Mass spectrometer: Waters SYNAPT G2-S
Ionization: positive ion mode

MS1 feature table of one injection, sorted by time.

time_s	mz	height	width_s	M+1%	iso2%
38	333.167	7.8e2	6	-	-
38	200.129	6.9e2	8	-	-
38	216.086	4.0e2	5	-	-
39	302.088	5.4e3	5	-	-
39	121.040	4.4e3	6	-	-
39	147.096	3.5e3	5	-	-
39	1013.317	3.4e3	6	-	-
39	364.064	2.9e3	3	-	-
39	375.054	1.6e3	3	-	-
39	236.998	1.2e3	10	-	-
39	246.080	1.0e3	4	-	-
39	184.074	1.0e3	5	-	-
39	158.027	1.0e3	6	-	-
39	273.157	9.2e2	7	-	-
39	294.118	5.1e2	4	-	-
40	423.012	6.9e3	4	-	-
40	230.990	6.8e3	4	-	-
40	341.048	6.4e3	5	-	-
40	393.983	4.9e3	4	-	-
40	186.022	4.4e3	7	17	-
40	446.976	3.0e3	6	-	-
40	319.024	2.8e3	8	-	-
40	615.036	2.7e3	7	-	-
40	334.144	2.7e3	4	-	-
40	129.019	2.5e3	5	-	-
40	258.098	2.4e3	8	-	-
40	229.030	2.3e3	10	-	-
40	389.020	2.1e3	7	-	-
40	212.008	2.0e3	6	-	-
40	180.000	1.9e3	5	-	-
40	204.033	1.8e3	8	-	-
40	438.980	1.8e3	6	-	-
40	111.008	1.8e3	5	-	-
40	139.003	1.8e3	5	-	-
40	139.097	1.7e3	6	-	-
40	625.005	1.7e3	6	-	-
40	431.000	1.5e3	7	-	-
40	198.041	1.4e3	6	-	-
40	286.092	1.2e3	8	-	-
40	232.028	8.2e2	6	-	-
40	363.015	7.4e2	8	-	-
40	202.070	7.2e2	10	-	-
40	275.035	6.7e2	8	-	-
40	126.023	5.7e2	6	-	-
41	250.039	4.0e3	6	11	-
41	248.113	3.7e3	4	-	-
41	429.080	2.9e3	4	-	-
41	195.077	2.7e3	7	-	-
41	393.101	2.4e3	11	-	-
41	160.061	2.2e3	5	-	-
41	276.108	2.0e3	8	-	-
41	347.019	1.6e3	6	-	-
41	301.014	1.4e3	6	-	-
41	253.080	1.4e3	6	-	-
41	194.048	1.4e3	7	-	-
41	214.071	1.3e3	6	-	-
41	212.056	1.3e3	4	-	-
41	325.113	1.1e3	12	-	-
41	153.067	8.3e2	15	-	-
41	347.095	7.2e2	7	-	-
42	258.109	6.9e3	5	-	-
42	342.119	5.6e3	5	-	-
42	157.098	5.3e3	4	-	-
42	305.136	4.8e3	3	-	-
42	269.074	4.3e3	5	-	-
42	128.082	3.9e3	6	-	-
42	337.089	3.8e3	5	-	-
42	185.093	3.7e3	5	-	-
42	507.062	2.9e3	3	-	-
42	104.071	2.7e3	8	-	-
42	156.077	2.5e3	4	-	-
42	175.119	2.4e3	4	-	-
42	491.089	1.9e3	4	-	-
42	238.072	1.9e3	14	-	-
42	394.075	1.9e3	7	-	-
42	689.212	1.6e3	3	-	-
42	111.056	1.5e3	8	-	-
42	275.072	1.1e3	9	-	-
42	190.108	9.7e2	7	-	-
42	274.092	7.2e2	11	-	-
43	121.040	5.9e3	7	-	-
43	145.050	5.7e3	5	-	-
43	330.119	5.6e3	3	-	-
43	302.088	5.5e3	4	-	-
43	223.108	5.4e3	4	-	-
43	331.161	5.4e3	3	-	-
43	168.066	4.2e3	5	-	-
43	112.051	4.1e3	4	-	-
43	122.024	4.0e3	5	-	-
43	154.050	3.8e3	4	-	-
43	351.159	3.7e3	4	-	-
43	216.123	3.7e3	4	-	-
43	172.097	3.3e3	4	-	-
43	260.124	3.2e3	8	-	-
43	154.086	2.6e3	4	-	-
43	273.108	2.6e3	4	-	-
43	152.071	2.6e3	5	-	-
43	106.029	2.1e3	5	-	-
43	146.118	2.1e3	8	-	-
43	203.140	2.0e3	7	-	-
